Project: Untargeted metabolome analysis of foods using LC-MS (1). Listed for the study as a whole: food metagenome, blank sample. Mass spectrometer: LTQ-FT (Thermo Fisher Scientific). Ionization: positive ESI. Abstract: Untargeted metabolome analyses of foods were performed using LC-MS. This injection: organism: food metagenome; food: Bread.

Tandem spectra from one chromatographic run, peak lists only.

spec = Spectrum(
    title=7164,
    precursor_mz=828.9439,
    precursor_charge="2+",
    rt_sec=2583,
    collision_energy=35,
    mz=[542.552, 585.455, 592.380, 604.198, 659.316, 683.800, 702.894, 762.308, 772.545, 773.638, 794.779, 810.312, 811.873, 813.985, 869.395, 885.759, 886.588, 887.576, 940.921, 999.577, 1000.573, 1099.866, 1169.887, 1284.843, 1308.731, 1309.797, 1365.651, 1366.760],
    relInt=[26, 18, 28, 19, 22, 38, 20, 24, 85, 20, 18, 18, 67, 19, 17, 22, 52, 25, 23, 46, 23, 18, 22, 22, 25, 31, 42, 100]
)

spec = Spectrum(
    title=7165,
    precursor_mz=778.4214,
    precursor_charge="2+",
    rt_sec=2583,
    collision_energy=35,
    mz=[393.391, 420.989, 556.351, 558.405, 573.573, 597.491, 617.315, 623.044, 668.362, 675.994, 686.543, 707.211, 712.417, 720.987, 730.300, 731.243, 752.038, 757.318, 761.649, 769.578, 826.669, 871.794, 939.801, 969.774, 983.585, 1135.615, 1139.709, 1264.892],
    relInt=[9, 11, 8, 12, 17, 7, 7, 10, 7, 8, 7, 10, 18, 100, 19, 12, 6, 29, 6, 14, 52, 7, 19, 6, 14, 46, 17, 10]
)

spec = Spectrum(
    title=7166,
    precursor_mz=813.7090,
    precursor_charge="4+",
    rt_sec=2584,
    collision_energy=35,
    mz=[752.819, 755.306, 780.609, 789.703, 795.413, 800.101, 800.910, 819.823, 831.161, 836.789, 863.236, 892.149, 895.329, 936.620, 969.783, 1856.115, 1885.396, 1899.475, 1911.540, 1921.292, 1937.168, 1956.217, 1968.750, 1971.006, 1973.456, 1976.923, 1994.210, 1995.248],
    relInt=[14, 14, 16, 15, 26, 15, 31, 14, 14, 28, 11, 17, 32, 13, 11, 100, 25, 45, 22, 14, 40, 75, 28, 24, 16, 12, 11, 14]
)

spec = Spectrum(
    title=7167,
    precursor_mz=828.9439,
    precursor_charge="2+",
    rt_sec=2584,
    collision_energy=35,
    mz=[478.367, 654.998, 658.514, 683.381, 684.066, 753.721, 771.547, 772.465, 773.443, 797.264, 811.745, 812.431, 868.613, 869.593, 885.509, 886.517, 887.536, 999.570, 1000.648, 1098.585, 1099.560, 1283.572, 1308.581, 1365.729, 1366.865, 1494.600, 1510.733, 1511.935],
    relInt=[17, 10, 27, 27, 34, 11, 32, 91, 42, 10, 56, 18, 36, 16, 29, 87, 24, 100, 51, 28, 18, 10, 11, 54, 45, 10, 12, 10]
)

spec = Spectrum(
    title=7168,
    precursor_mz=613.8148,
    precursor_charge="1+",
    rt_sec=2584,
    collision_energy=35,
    mz=[389.186, 424.803, 511.927, 529.003, 535.355, 538.688, 550.873, 555.933, 561.181, 564.588, 566.619, 571.573, 573.486, 574.850, 580.350, 586.825, 587.847, 595.063, 595.857, 596.489, 598.889, 599.608, 600.536, 601.622, 602.347, 604.035, 605.269, 606.142],
    relInt=[24, 27, 23, 25, 23, 50, 45, 39, 47, 22, 35, 29, 45, 44, 26, 100, 22, 46, 38, 46, 33, 39, 19, 33, 66, 27, 70, 37]
)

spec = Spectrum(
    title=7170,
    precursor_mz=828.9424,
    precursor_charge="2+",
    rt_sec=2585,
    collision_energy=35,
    mz=[292.168, 478.039, 591.314, 640.890, 643.345, 658.308, 683.562, 753.157, 754.357, 771.442, 772.403, 773.398, 807.220, 811.379, 812.231, 868.506, 885.383, 886.560, 887.630, 999.553, 1000.554, 1098.546, 1099.674, 1283.658, 1308.714, 1365.730, 1366.717, 1510.794],
    relInt=[11, 17, 12, 9, 9, 25, 46, 12, 13, 24, 68, 9, 14, 38, 15, 18, 20, 87, 7, 100, 16, 40, 7, 22, 19, 76, 12, 11]
)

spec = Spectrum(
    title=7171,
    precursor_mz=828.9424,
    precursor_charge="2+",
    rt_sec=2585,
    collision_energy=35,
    mz=[292.132, 478.248, 559.391, 641.389, 658.340, 683.643, 754.376, 771.434, 772.469, 773.439, 811.449, 812.154, 868.304, 869.517, 885.547, 886.494, 887.515, 999.586, 1000.697, 1098.609, 1099.673, 1283.640, 1308.730, 1309.815, 1365.791, 1366.747, 1510.601, 1511.885],
    relInt=[11, 17, 9, 9, 23, 60, 12, 32, 98, 25, 40, 13, 26, 15, 28, 97, 31, 100, 36, 49, 18, 10, 16, 11, 60, 33, 10, 9]
)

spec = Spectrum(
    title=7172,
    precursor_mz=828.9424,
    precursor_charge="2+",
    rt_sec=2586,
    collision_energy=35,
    mz=[478.332, 655.255, 658.302, 683.560, 684.327, 771.451, 772.449, 773.482, 811.814, 812.542, 868.355, 869.427, 885.410, 886.457, 887.503, 888.558, 999.545, 1000.523, 1001.560, 1098.598, 1099.740, 1283.695, 1308.773, 1309.772, 1365.693, 1366.743, 1367.848, 1510.761],
    relInt=[13, 11, 25, 51, 24, 28, 98, 44, 61, 17, 23, 19, 28, 100, 43, 17, 79, 51, 16, 30, 27, 12, 14, 14, 55, 53, 13, 12]
)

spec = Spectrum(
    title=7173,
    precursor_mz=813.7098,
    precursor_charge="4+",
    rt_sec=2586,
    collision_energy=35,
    mz=[352.232, 408.501, 626.072, 694.695, 741.427, 785.539, 799.988, 929.157, 931.001, 996.888, 1138.755, 1547.952, 1842.070, 1871.803, 1885.617, 1910.678, 1929.786, 1939.446, 1942.862, 1953.474, 1959.607, 1961.870, 1969.550, 1972.131, 1973.380, 1985.929, 1989.422, 1993.817],
    relInt=[14, 11, 19, 11, 21, 15, 27, 10, 11, 13, 11, 19, 16, 21, 70, 12, 44, 33, 32, 18, 25, 55, 12, 11, 13, 100, 51, 23]
)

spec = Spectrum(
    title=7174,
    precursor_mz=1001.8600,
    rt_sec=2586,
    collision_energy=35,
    mz=[364.817, 423.175, 534.279, 654.999, 694.704, 705.479, 722.443, 772.622, 871.239, 894.227, 904.645, 956.550, 986.067],
    relInt=[63, 16, 27, 22, 21, 48, 45, 15, 71, 47, 21, 48, 100]
)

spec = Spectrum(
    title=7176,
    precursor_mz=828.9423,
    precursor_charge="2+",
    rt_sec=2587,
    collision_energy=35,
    mz=[292.134, 478.268, 480.258, 591.337, 641.390, 655.061, 658.368, 683.716, 754.516, 771.682, 772.502, 773.533, 811.771, 868.527, 869.515, 885.406, 886.461, 887.517, 999.565, 1000.538, 1098.545, 1099.576, 1283.617, 1308.809, 1309.774, 1365.758, 1366.738, 1510.750],
    relInt=[10, 16, 9, 10, 14, 17, 25, 44, 9, 40, 81, 25, 65, 24, 12, 15, 96, 33, 100, 39, 41, 18, 15, 17, 12, 67, 35, 13]
)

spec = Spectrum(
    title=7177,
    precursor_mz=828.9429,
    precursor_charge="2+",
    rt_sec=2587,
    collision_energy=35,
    mz=[292.118, 349.268, 379.155, 478.276, 591.314, 623.372, 640.804, 658.357, 683.543, 753.719, 771.439, 772.479, 773.501, 811.617, 868.490, 885.510, 886.485, 887.532, 999.500, 1000.539, 1098.599, 1099.625, 1168.715, 1283.701, 1308.757, 1365.681, 1366.752, 1510.665],
    relInt=[6, 6, 6, 13, 7, 7, 6, 14, 46, 5, 26, 84, 9, 54, 25, 25, 94, 11, 100, 12, 41, 8, 7, 15, 16, 86, 18, 20]
)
